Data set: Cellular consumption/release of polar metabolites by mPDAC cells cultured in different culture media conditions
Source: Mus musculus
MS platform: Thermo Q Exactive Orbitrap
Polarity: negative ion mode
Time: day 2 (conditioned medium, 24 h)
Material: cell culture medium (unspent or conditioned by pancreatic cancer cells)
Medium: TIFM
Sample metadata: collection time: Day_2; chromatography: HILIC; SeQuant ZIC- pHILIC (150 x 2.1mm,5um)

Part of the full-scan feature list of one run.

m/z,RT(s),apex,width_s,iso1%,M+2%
97.989,597,2.5e4,18,-,-
97.521,597,2.4e4,41,-,-
85.198,597,2.2e4,25,-,-
108.137,597,2.1e4,20,-,-
128.011,598,1.4e5,13,-,-
254.024,598,1.2e5,12,-,-
423.937,598,9.3e4,9,-,-
115.005,598,8.5e4,7,-,-
624.072,598,7.7e4,14,-,-
123.990,598,6.0e4,13,-,-
637.899,598,5.8e4,16,-,-
111.948,598,4.6e4,11,-,-
523.379,598,4.1e4,22,-,-
210.995,598,3.5e4,17,-,-
436.950,598,2.7e4,15,-,-
173.091,598,2.4e4,17,-,-
74.196,598,2.3e4,14,-,-
484.929,598,2.1e4,11,-,-
88.765,598,2.1e4,20,-,-
124.014,599,2.0e5,17,-,-
255.032,599,1.2e5,14,-,-
123.997,599,9.3e4,11,-,-
127.017,599,9.2e4,14,-,-
207.991,599,8.6e4,21,-,-
159.477,599,7.3e4,13,-,-
123.971,599,4.1e4,19,-,-
754.090,599,3.9e4,9,-,-
777.078,599,2.7e4,9,-,-
98.798,599,2.4e4,13,-,-
126.012,600,1.2e5,19,-,-
125.005,600,1.2e5,15,-,-
124.025,600,5.0e4,17,-,-
125.901,600,4.3e4,20,-,-
163.989,600,3.4e4,26,-,-
377.044,600,3.3e4,11,-,-
136.864,600,2.7e4,13,-,-
117.050,600,2.6e4,8,-,-
324.154,600,2.5e4,28,-,-
158.588,600,2.4e4,11,-,-
113.037,602,1.3e5,15,-,-
256.063,602,6.0e4,12,-,-
180.118,602,3.3e4,14,-,-
92.470,602,2.8e4,32,-,-
137.025,602,2.3e4,19,-,-
245.090,603,1.6e5,13,-,-
115.041,603,5.2e4,40,-,-
134.867,603,4.6e4,13,-,-
753.653,603,3.0e4,14,-,-
277.014,603,2.4e4,12,-,-
85.201,603,2.3e4,7,-,-
111.010,604,1.2e5,8,-,-
173.011,604,9.2e4,13,-,-
205.037,604,8.7e4,12,-,-
320.097,604,8.3e4,11,-,-
128.011,604,7.4e4,7,-,-
144.068,604,5.2e4,25,-,-
313.074,604,5.2e4,9,-,-
177.071,604,4.9e4,13,-,-
458.183,604,4.5e4,14,-,-
527.044,604,3.6e4,13,-,-
323.101,604,3.3e4,7,-,-
170.047,604,3.3e4,17,-,-
275.121,604,2.7e4,17,-,-
546.023,604,2.1e4,6,-,-
194.078,605,2.4e5,12,-,-
124.004,605,1.9e5,9,-,-
145.052,605,1.2e5,13,-,-
401.950,605,6.6e4,12,-,-
150.088,605,6.3e4,12,-,-
163.036,605,4.6e4,13,-,-
166.064,605,4.5e4,12,-,-
82.030,605,4.3e4,24,-,-
341.034,605,4.2e4,7,-,-
116.026,605,4.1e4,13,-,-
419.960,605,3.9e4,15,-,-
199.956,605,3.0e4,20,-,-
479.927,605,2.9e4,8,-,-
350.359,605,2.9e4,9,-,-
87.046,605,2.8e4,21,-,-
311.112,605,2.6e4,14,-,-
85.013,606,1.1e5,110,-,-
197.086,606,6.3e4,11,-,-
181.046,606,2.7e4,17,-,-
274.010,608,1.5e5,19,-,-
369.048,608,7.4e4,8,-,-
132.925,608,7.1e4,12,-,-
421.008,608,3.7e4,13,-,-
357.942,608,3.5e4,12,-,-
195.072,608,3.5e4,9,-,-
136.045,608,3.1e4,7,-,-
168.701,608,2.9e4,28,-,-
143.109,608,2.4e4,11,-,-
225.101,609,4.9e4,13,-,-
258.923,609,4.7e4,21,-,-
362.025,609,4.7e4,8,-,-
104.055,609,2.6e4,18,-,-
447.026,609,2.5e4,9,-,-
162.050,609,2.1e4,7,-,-
260.983,609,2.1e4,8,-,-
76.032,610,1.6e5,4,-,-
